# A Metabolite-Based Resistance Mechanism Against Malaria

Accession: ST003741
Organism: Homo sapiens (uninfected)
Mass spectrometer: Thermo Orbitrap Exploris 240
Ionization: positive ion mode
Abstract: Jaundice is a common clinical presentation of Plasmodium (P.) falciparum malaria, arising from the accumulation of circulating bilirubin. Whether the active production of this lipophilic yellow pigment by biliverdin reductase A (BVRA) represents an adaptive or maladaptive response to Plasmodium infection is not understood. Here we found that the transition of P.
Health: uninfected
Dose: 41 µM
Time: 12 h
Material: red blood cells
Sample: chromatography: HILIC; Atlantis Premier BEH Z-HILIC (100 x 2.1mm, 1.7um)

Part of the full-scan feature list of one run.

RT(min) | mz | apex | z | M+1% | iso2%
15.21 | 858.3386 | 1.1e5 | - | - | -
15.21 | 888.8789 | 1.0e5 | - | - | -
15.21 | 882.5225 | 9.4e4 | - | - | -
15.22 | 844.3299 | 2.3e5 | - | - | -
15.22 | 839.1084 | 1.5e5 | - | - | -
15.22 | 892.5872 | 1.4e5 | - | - | -
15.22 | 714.7252 | 1.1e5 | - | - | -
15.22 | 758.2017 | 9.9e4 | - | - | -
15.22 | 838.3307 | 9.7e4 | - | - | -
15.22 | 98.9679 | 6.5e4 | - | - | -
15.24 | 796.4738 | 1.8e5 | - | - | -
15.24 | 889.1152 | 1.6e5 | - | - | -
15.24 | 837.8851 | 1.5e5 | - | - | -
15.24 | 798.7372 | 1.2e5 | - | - | -
15.24 | 760.3982 | 1.2e5 | - | - | -
15.24 | 779.3344 | 1.2e5 | - | - | -
15.24 | 890.2376 | 8.5e4 | - | - | -
15.24 | 352.2452 | 8.2e4 | - | - | -
15.26 | 757.6522 | 2.7e5 | 1 | 47 | 80
15.26 | 889.9992 | 2.2e5 | - | - | -
15.26 | 850.4476 | 1.8e5 | - | - | -
15.26 | 887.2895 | 1.5e5 | - | - | -
15.26 | 795.2601 | 1.4e5 | - | - | -
15.26 | 845.8277 | 1.1e5 | - | - | -
15.26 | 882.4089 | 1.0e5 | - | - | -
15.26 | 136.0615 | 9.4e4 | - | - | -
15.26 | 847.6627 | 9.0e4 | - | - | -
15.27 | 805.5291 | 2.3e5 | - | - | -
15.27 | 723.1923 | 2.0e5 | - | - | -
15.27 | 839.5534 | 2.0e5 | - | - | -
15.27 | 805.7930 | 1.9e5 | - | - | -
15.27 | 757.9496 | 1.8e5 | - | - | -
15.27 | 797.8425 | 1.8e5 | - | - | -
15.27 | 840.1090 | 1.8e5 | - | - | -
15.27 | 838.0528 | 1.8e5 | - | - | -
15.27 | 837.9426 | 1.3e5 | - | - | -
15.27 | 837.2757 | 1.2e5 | - | - | -
15.27 | 888.4081 | 1.1e5 | - | - | -
15.27 | 804.4692 | 9.5e4 | - | - | -
15.27 | 886.6372 | 7.0e4 | - | - | -
15.29 | 405.0087 | 4.8e5 | - | - | -
15.29 | 589.0433 | 2.9e5 | - | - | -
15.29 | 422.0354 | 2.0e5 | - | - | -
15.29 | 795.9983 | 1.9e5 | - | - | -
15.29 | 893.8771 | 1.7e5 | - | - | -
15.29 | 888.9367 | 1.7e5 | - | - | -
15.29 | 886.4661 | 1.5e5 | - | - | -
15.29 | 890.1746 | 1.4e5 | - | - | -
15.29 | 795.4203 | 1.4e5 | - | - | -
15.29 | 850.8862 | 1.3e5 | - | - | -
15.29 | 885.5228 | 1.3e5 | - | - | -
15.29 | 793.9979 | 1.3e5 | - | - | -
15.29 | 794.5235 | 1.2e5 | - | - | -
15.29 | 802.4717 | 1.1e5 | - | - | -
15.29 | 839.9443 | 9.1e4 | - | - | -
15.29 | 611.0251 | 8.7e4 | - | - | -
15.30 | 891.3528 | 2.0e5 | - | - | -
15.30 | 890.2921 | 1.5e5 | - | - | -
15.30 | 837.3279 | 1.4e5 | - | - | -
15.30 | 850.1693 | 1.2e5 | - | - | -
15.30 | 892.4689 | 1.2e5 | - | - | -
15.30 | 849.9954 | 8.9e4 | - | - | -
15.30 | 887.7028 | 7.7e4 | - | - | -
15.32 | 723.3352 | 3.5e5 | - | - | -
15.32 | 805.7394 | 2.0e5 | - | - | -
15.32 | 796.5786 | 1.9e5 | - | - | -
15.32 | 794.3145 | 1.5e5 | - | - | -
15.32 | 795.3677 | 1.3e5 | - | - | -
15.32 | 872.7815 | 1.2e5 | - | - | -
15.33 | 840.3874 | 4.4e5 | - | - | -
15.33 | 882.4638 | 2.0e5 | - | - | -
15.33 | 896.4078 | 1.9e5 | - | - | -
15.33 | 885.6324 | 1.4e5 | - | - | -
15.33 | 756.4000 | 1.4e5 | - | - | -
15.33 | 838.6092 | 1.3e5 | - | - | -
15.33 | 762.2970 | 1.3e5 | - | - | -
15.35 | 800.0495 | 2.4e5 | - | - | -
15.35 | 838.5530 | 1.8e5 | - | - | -
15.35 | 794.8939 | 1.8e5 | - | - | -
15.35 | 843.1650 | 1.6e5 | - | - | -
15.35 | 896.5836 | 1.4e5 | - | - | -
15.35 | 795.5791 | 1.3e5 | - | - | -
15.35 | 795.6309 | 1.2e5 | - | - | -
15.35 | 756.5997 | 1.2e5 | - | - | -
15.35 | 886.2941 | 1.1e5 | - | - | -
15.36 | 797.8949 | 2.3e5 | 1 | 65 | -
15.36 | 845.8865 | 1.7e5 | - | - | -
15.36 | 802.1540 | 1.6e5 | - | - | -
15.36 | 723.4791 | 1.3e5 | - | - | -
15.36 | 895.5250 | 1.2e5 | - | - | -
15.36 | 844.1091 | 1.2e5 | - | - | -
15.36 | 888.8233 | 9.3e4 | - | - | -
15.36 | 801.7867 | 7.9e4 | - | - | -
15.38 | 758.3504 | 2.0e5 | - | - | -
15.38 | 799.8393 | 1.9e5 | - | - | -
15.38 | 843.2199 | 1.9e5 | - | - | -
15.38 | 721.5260 | 1.7e5 | - | - | -
15.38 | 844.1645 | 1.6e5 | - | - | -
15.38 | 885.4642 | 1.6e5 | - | - | -
15.38 | 805.6357 | 1.5e5 | - | - | -
15.38 | 892.6460 | 1.3e5 | - | - | -
15.38 | 797.7360 | 1.2e5 | - | - | -
15.38 | 756.9501 | 1.1e5 | - | - | -
15.38 | 800.4744 | 9.9e4 | - | - | -
15.39 | 839.3871 | 2.1e5 | - | - | -
15.39 | 756.5494 | 1.4e5 | - | - | -
15.39 | 837.9430 | 1.3e5 | - | - | -
15.39 | 848.0536 | 1.0e5 | - | - | -
15.39 | 847.0002 | 1.0e5 | - | - | -
15.39 | 754.4481 | 8.1e4 | - | - | -
15.41 | 891.5264 | 2.3e5 | - | - | -
15.41 | 839.1658 | 2.0e5 | - | - | -
15.41 | 688.5473 | 2.0e5 | - | - | -
15.41 | 838.3299 | 1.6e5 | - | - | -
15.41 | 793.9448 | 1.4e5 | - | - | -
15.41 | 250.1773 | 8.1e4 | - | - | -
15.42 | 794.2090 | 1.9e5 | - | - | -
15.42 | 758.5010 | 1.8e5 | - | - | -
15.42 | 760.1499 | 1.7e5 | - | - | -
15.42 | 896.7012 | 1.1e5 | - | - | -
15.42 | 889.0581 | 9.8e4 | - | - | -
15.44 | 857.7692 | 2.1e5 | - | - | -
15.44 | 844.7751 | 2.0e5 | - | - | -
15.44 | 805.8456 | 1.9e5 | - | - | -
15.44 | 721.4779 | 1.8e5 | - | - | -
15.44 | 798.7359 | 1.7e5 | - | - | -
15.44 | 846.6074 | 1.5e5 | 3 | 88 | -
15.44 | 893.7613 | 1.4e5 | - | - | -
15.44 | 795.3150 | 1.4e5 | - | - | -
15.44 | 892.7634 | 1.1e5 | - | - | -
15.44 | 839.9974 | 9.6e4 | - | - | -
15.45 | 800.1552 | 2.2e5 | - | - | -
15.45 | 844.2180 | 2.1e5 | - | - | -
15.45 | 758.1493 | 2.0e5 | - | - | -
15.45 | 756.3498 | 1.9e5 | - | - | -
15.45 | 723.1445 | 1.6e5 | - | - | -
15.45 | 210.1096 | 1.5e5 | - | - | -
15.47 | 185.9830 | 6.3e5 | - | - | -
15.47 | 893.2347 | 4.4e5 | - | - | -
15.47 | 842.9999 | 2.1e5 | - | - | -
15.47 | 368.2190 | 6.3e4 | - | - | -
15.49 | 891.9385 | 2.4e5 | - | - | -
15.49 | 892.2930 | 2.4e5 | - | - | -
15.49 | 74.0599 | 1.9e5 | - | - | -
15.49 | 885.4102 | 1.2e5 | 3 | 161 | -
15.49 | 714.8088 | 1.0e5 | - | - | -
15.49 | 896.4079 | 1.0e5 | - | - | -
15.50 | 125.9860 | 3.8e5 | - | - | -
15.50 | 844.2730 | 3.3e5 | - | - | -
15.50 | 794.1022 | 2.3e5 | - | - | -
15.50 | 688.5017 | 1.7e5 | - | - | -
15.50 | 845.6627 | 1.6e5 | - | - | -
15.50 | 802.4186 | 1.5e5 | - | - | -
15.50 | 839.8326 | 1.5e5 | 3 | 164 | -
15.50 | 796.5265 | 1.5e5 | - | - | -
15.50 | 757.7025 | 1.5e5 | - | - | -
15.50 | 845.1091 | 1.4e5 | - | - | -
15.50 | 800.3663 | 1.3e5 | - | - | -
15.50 | 844.8300 | 1.2e5 | - | - | -
15.50 | 805.4226 | 1.2e5 | - | - | -
15.50 | 130.0860 | 8.4e4 | - | - | -
15.50 | 61.0395 | 7.6e4 | - | - | -
15.52 | 796.6847 | 2.4e5 | 1 | 77 | -
15.52 | 798.1576 | 2.4e5 | - | - | -
15.52 | 794.6846 | 2.3e5 | - | - | -
15.52 | 805.5822 | 1.7e5 | - | - | -
15.52 | 844.8863 | 1.5e5 | - | - | -
15.52 | 889.4679 | 1.4e5 | - | - | -
15.52 | 779.8820 | 1.2e5 | - | - | -
15.52 | 888.5237 | 1.0e5 | - | - | -
15.53 | 759.6523 | 2.7e5 | - | - | -
15.53 | 688.5928 | 2.1e5 | - | - | -
15.53 | 797.7890 | 2.0e5 | - | - | -
15.53 | 882.6314 | 1.6e5 | - | - | -
15.53 | 144.9565 | 1.5e5 | - | - | -
15.53 | 838.3872 | 1.4e5 | - | - | -
15.53 | 894.6415 | 1.4e5 | - | - | -
15.53 | 757.9998 | 1.2e5 | - | - | -
15.53 | 798.9459 | 1.2e5 | - | - | -
15.55 | 850.4476 | 1.8e5 | - | - | -
15.55 | 721.5733 | 1.6e5 | - | - | -
15.55 | 887.4080 | 1.1e5 | - | - | -
15.55 | 896.8218 | 1.1e5 | - | - | -
15.55 | 889.3495 | 9.9e4 | - | - | -
15.56 | 794.1563 | 2.6e5 | - | - | -
15.56 | 885.6862 | 2.2e5 | - | - | -
15.56 | 896.4661 | 1.8e5 | - | - | -
15.56 | 838.6099 | 1.7e5 | - | - | -
15.56 | 802.4725 | 1.5e5 | - | - | -
15.56 | 762.1489 | 1.4e5 | - | - | -
15.56 | 837.2738 | 1.3e5 | 2 | 94 | -
15.56 | 846.1619 | 1.2e5 | 1 | 68 | -
15.56 | 888.7033 | 1.2e5 | - | - | -
15.56 | 888.9383 | 1.0e5 | - | - | -
15.56 | 115.0863 | 9.3e4 | - | - | -
15.58 | 844.5509 | 3.9e5 | - | - | -
15.58 | 839.0525 | 3.5e5 | - | - | -
15.58 | 723.2876 | 3.1e5 | - | - | -
15.58 | 723.3829 | 2.7e5 | - | - | -
15.58 | 794.5788 | 2.0e5 | - | - | -
15.58 | 891.4681 | 2.0e5 | - | - | -
15.58 | 838.5544 | 1.9e5 | - | - | -
15.58 | 837.0533 | 1.5e5 | 3 | 85 | -
15.58 | 758.5496 | 1.5e5 | - | - | -
15.58 | 805.6873 | 1.4e5 | - | - | -
15.58 | 151.0962 | 1.3e5 | - | - | -
15.58 | 837.1629 | 1.1e5 | - | - | -
15.59 | 840.4439 | 5.5e5 | - | - | -
15.59 | 797.8945 | 2.2e5 | - | - | -
15.59 | 839.2793 | 1.9e5 | - | - | -
15.59 | 857.7690 | 1.9e5 | - | - | -
15.59 | 756.5993 | 1.5e5 | - | - | -
15.61 | 842.9428 | 2.8e5 | - | - | -
15.61 | 888.3512 | 2.8e5 | - | - | -
15.61 | 891.8232 | 2.5e5 | - | - | -
15.61 | 894.4084 | 1.7e5 | - | - | -
15.61 | 888.8793 | 1.3e5 | - | - | -
15.61 | 886.5864 | 1.2e5 | - | - | -
15.61 | 894.4664 | 1.2e5 | - | - | -
15.61 | 93.4574 | 7.4e4 | - | - | -
15.62 | 797.9993 | 2.2e5 | - | - | -
15.62 | 846.6624 | 1.9e5 | 3 | 121 | -
15.64 | 798.9994 | 2.7e5 | - | - | -
15.64 | 799.6854 | 2.6e5 | - | - | -
15.64 | 892.4706 | 1.9e5 | - | - | -
15.64 | 802.1034 | 1.9e5 | - | - | -
15.64 | 723.4784 | 1.8e5 | - | - | -
15.64 | 888.7628 | 1.1e5 | - | - | -
15.65 | 850.1669 | 2.5e5 | - | - | -
15.65 | 798.5790 | 2.5e5 | - | - | -
15.65 | 893.5866 | 2.5e5 | - | - | -
15.65 | 839.7770 | 2.2e5 | - | - | -
15.65 | 843.0553 | 2.1e5 | - | - | -
15.65 | 800.4205 | 2.0e5 | - | - | -
15.65 | 850.5589 | 1.8e5 | - | - | -
15.67 | 794.6308 | 2.3e5 | - | - | -
15.67 | 896.5854 | 2.3e5 | - | - | -
15.67 | 889.4681 | 1.9e5 | - | - | -
15.67 | 847.0537 | 1.8e5 | - | - | -
15.67 | 836.8323 | 1.7e5 | 2 | 115 | -
15.67 | 837.2198 | 1.5e5 | - | - | -
15.67 | 885.7420 | 1.4e5 | - | - | -
15.67 | 893.7587 | 1.1e5 | - | - | -
15.68 | 893.0568 | 5.0e5 | - | - | -
15.68 | 839.3317 | 2.2e5 | 2 | 140 | -
15.68 | 798.8430 | 2.1e5 | - | - | -
15.68 | 844.8312 | 2.1e5 | - | - | -
15.68 | 798.7365 | 1.6e5 | - | - | -
15.68 | 845.7179 | 1.5e5 | - | - | -
15.68 | 757.7506 | 1.3e5 | - | - | -
15.68 | 714.7256 | 1.1e5 | - | - | -
15.70 | 797.9466 | 3.1e5 | 1 | 67 | -
15.70 | 759.7021 | 2.5e5 | - | - | -
15.70 | 794.9461 | 2.5e5 | - | - | -
15.70 | 805.5291 | 2.1e5 | - | - | -
15.70 | 892.8207 | 2.1e5 | - | - | -
15.70 | 896.5244 | 2.0e5 | - | - | -
15.70 | 756.5006 | 1.8e5 | - | - | -
15.70 | 887.8216 | 1.8e5 | - | - | -
15.70 | 846.9431 | 1.5e5 | - | - | -
15.70 | 657.1225 | 9.7e4 | - | - | -
15.72 | 842.1111 | 3.3e5 | - | - | -
15.72 | 887.7637 | 2.0e5 | - | - | -
15.72 | 894.2895 | 2.0e5 | - | - | -
15.72 | 758.4003 | 1.6e5 | - | - | -
15.72 | 268.1036 | 1.3e5 | - | - | -
15.72 | 846.1629 | 1.3e5 | - | - | -
15.73 | 890.3521 | 4.0e5 | - | - | -
15.73 | 857.6694 | 3.5e5 | - | - | -
15.73 | 889.5277 | 3.4e5 | - | - | -
15.73 | 794.8412 | 3.2e5 | - | - | -
15.73 | 797.8954 | 2.9e5 | 1 | 66 | -
15.73 | 794.7880 | 2.7e5 | - | - | -
15.73 | 799.7383 | 2.7e5 | - | - | -
15.73 | 839.6093 | 2.1e5 | - | - | -
15.73 | 188.1277 | 2.0e5 | - | - | -
15.75 | 796.2108 | 4.9e5 | - | - | -
15.75 | 842.2779 | 4.0e5 | 1 | 56 | -
15.75 | 805.6339 | 3.5e5 | - | - | -
15.75 | 844.7183 | 3.5e5 | - | - | -
15.75 | 839.5537 | 2.9e5 | - | - | -
15.75 | 887.2905 | 2.4e5 | - | - | -
15.75 | 799.9964 | 2.1e5 | - | - | -
15.75 | 894.3495 | 2.1e5 | - | - | -
15.75 | 794.9988 | 2.0e5 | - | - | -
15.75 | 793.7868 | 1.7e5 | - | - | -
15.75 | 896.7031 | 1.7e5 | - | - | -
15.75 | 895.4059 | 1.2e5 | - | - | -
15.76 | 842.0557 | 3.6e5 | - | - | -
15.76 | 850.5026 | 3.1e5 | - | - | -
15.76 | 840.7224 | 2.9e5 | - | - | -
15.76 | 798.6315 | 2.9e5 | - | - | -
15.76 | 756.3998 | 2.6e5 | - | - | -
15.76 | 838.3879 | 2.5e5 | - | - | -
15.76 | 794.3160 | 2.4e5 | - | - | -
15.76 | 721.0962 | 2.3e5 | - | - | -
15.76 | 795.4209 | 2.2e5 | - | - | -
15.76 | 666.0696 | 1.9e5 | - | - | -
15.76 | 896.1131 | 1.5e5 | - | - | -
15.78 | 843.8894 | 6.3e5 | - | - | -
15.78 | 756.4505 | 4.2e5 | 2 | 60 | -
15.78 | 759.1507 | 3.7e5 | - | - | -
15.78 | 891.2949 | 3.3e5 | - | - | -
15.78 | 800.3669 | 2.6e5 | - | - | -
15.78 | 882.4084 | 2.4e5 | - | - | -
15.78 | 613.1842 | 1.9e5 | - | - | -
15.78 | 793.2080 | 1.9e5 | - | - | -
15.78 | 832.2713 | 1.9e5 | - | - | -
15.78 | 896.8203 | 1.8e5 | - | - | -
15.78 | 836.2245 | 1.6e5 | - | - | -
15.78 | 93.5007 | 1.5e5 | - | - | -
15.78 | 795.1042 | 1.4e5 | - | - | -
15.79 | 757.5517 | 6.1e5 | - | - | -
15.79 | 503.3182 | 5.9e5 | - | - | -
15.79 | 889.7630 | 5.8e5 | - | - | -
15.79 | 796.0520 | 5.1e5 | - | - | -
15.79 | 838.9996 | 5.0e5 | - | - | -
15.79 | 779.6085 | 4.8e5 | - | - | -
15.79 | 794.7363 | 4.2e5 | - | - | -
15.79 | 799.6329 | 4.1e5 | - | - | -
15.79 | 723.3354 | 4.1e5 | - | - | -
15.79 | 891.9982 | 3.7e5 | - | - | -
15.79 | 893.8215 | 3.5e5 | - | - | -
15.79 | 888.0564 | 3.4e5 | 1 | 51 | -
15.79 | 798.1584 | 3.3e5 | - | - | -
15.79 | 794.0518 | 3.3e5 | - | - | -
15.79 | 839.2229 | 2.8e5 | - | - | -
15.79 | 887.8791 | 2.7e5 | - | - | -
15.79 | 805.7939 | 2.6e5 | - | - | -
15.79 | 170.1172 | 2.6e5 | - | - | -
15.79 | 795.5248 | 2.4e5 | - | - | -
15.79 | 93.4759 | 2.3e5 | - | - | -
15.79 | 632.1316 | 2.2e5 | - | - | -
15.79 | 839.9428 | 2.2e5 | - | - | -
15.79 | 670.0760 | 2.1e5 | - | - | -
15.79 | 308.0906 | 2.0e5 | - | - | -
15.79 | 721.5733 | 2.0e5 | - | - | -
15.79 | 723.5738 | 2.0e5 | - | - | -
15.79 | 802.3129 | 1.8e5 | - | - | -
15.79 | 721.5267 | 1.7e5 | - | - | -
15.79 | 892.7018 | 1.6e5 | - | - | -
15.81 | 779.7000 | 5.4e5 | - | - | -
15.81 | 892.9987 | 5.2e5 | - | - | -
15.81 | 796.1047 | 5.2e5 | - | - | -
15.81 | 796.3688 | 5.1e5 | - | - | -
15.81 | 857.4684 | 5.1e5 | - | - | -
15.81 | 889.9397 | 4.9e5 | - | - | -
15.81 | 757.0012 | 4.3e5 | - | - | -
15.81 | 794.5781 | 4.0e5 | - | - | -
15.81 | 886.3502 | 4.0e5 | - | - | -
15.81 | 857.2676 | 3.9e5 | 2 | 97 | -
15.81 | 723.2397 | 3.9e5 | - | - | -
15.81 | 890.0579 | 3.7e5 | - | - | -
15.81 | 857.1677 | 3.7e5 | - | - | -
15.81 | 797.5802 | 3.6e5 | - | - | -
15.81 | 798.0009 | 3.2e5 | - | - | -
15.81 | 888.1143 | 3.1e5 | - | - | -
15.81 | 893.7607 | 3.1e5 | - | - | -
15.81 | 844.1629 | 3.0e5 | 2 | 129 | -
15.81 | 68.2406 | 2.9e5 | - | - | -
15.81 | 805.4239 | 2.7e5 | - | - | -
15.81 | 844.1111 | 2.6e5 | 3 | 166 | -
15.81 | 890.1161 | 2.6e5 | - | - | -
15.81 | 887.4080 | 2.5e5 | - | - | -
15.81 | 779.8823 | 2.4e5 | - | - | -
15.81 | 887.4666 | 2.4e5 | - | - | -
15.81 | 840.0546 | 2.3e5 | - | - | -
15.81 | 93.4883 | 2.1e5 | - | - | -
15.81 | 890.2934 | 2.1e5 | - | - | -
15.81 | 758.6508 | 2.1e5 | - | - | -
15.81 | 837.8871 | 2.0e5 | - | - | -
15.81 | 98.9745 | 1.9e5 | - | - | -
15.81 | 651.1048 | 1.9e5 | - | - | -
15.81 | 886.2337 | 1.9e5 | - | - | -
15.81 | 892.8224 | 1.9e5 | - | - | -
15.81 | 98.9679 | 1.8e5 | - | - | -
15.81 | 858.2255 | 1.6e5 | - | - | -
15.81 | 98.9876 | 1.5e5 | - | - | -
15.81 | 203.2227 | 1.5e5 | - | - | -
15.82 | 797.5276 | 5.7e5 | - | - | -
15.82 | 889.6454 | 4.7e5 | - | - | -
15.82 | 307.0829 | 4.3e5 | - | - | -
15.82 | 850.2253 | 3.8e5 | - | - | -
15.82 | 837.1115 | 3.4e5 | - | - | -
15.82 | 795.5769 | 3.3e5 | - | - | -
15.82 | 888.8221 | 3.1e5 | - | - | -
15.82 | 843.2205 | 2.7e5 | - | - | -
15.82 | 885.4650 | 2.4e5 | 3 | 151 | -
15.82 | 636.1438 | 2.4e5 | - | - | -
15.82 | 888.5289 | 1.9e5 | - | - | -
15.82 | 98.9614 | 1.6e5 | - | - | -
15.82 | 795.6835 | 1.6e5 | - | - | -
15.82 | 669.0782 | 1.3e5 | - | - | -
15.82 | 832.5581 | 1.3e5 | - | - | -
15.84 | 857.5691 | 5.1e5 | - | - | -
15.84 | 840.6659 | 5.0e5 | - | - | -
15.84 | 850.3364 | 4.8e5 | - | - | -
15.84 | 838.9423 | 4.4e5 | 2 | 76 | -
15.84 | 340.0803 | 4.2e5 | - | - | -
15.84 | 843.0008 | 4.0e5 | - | - | -
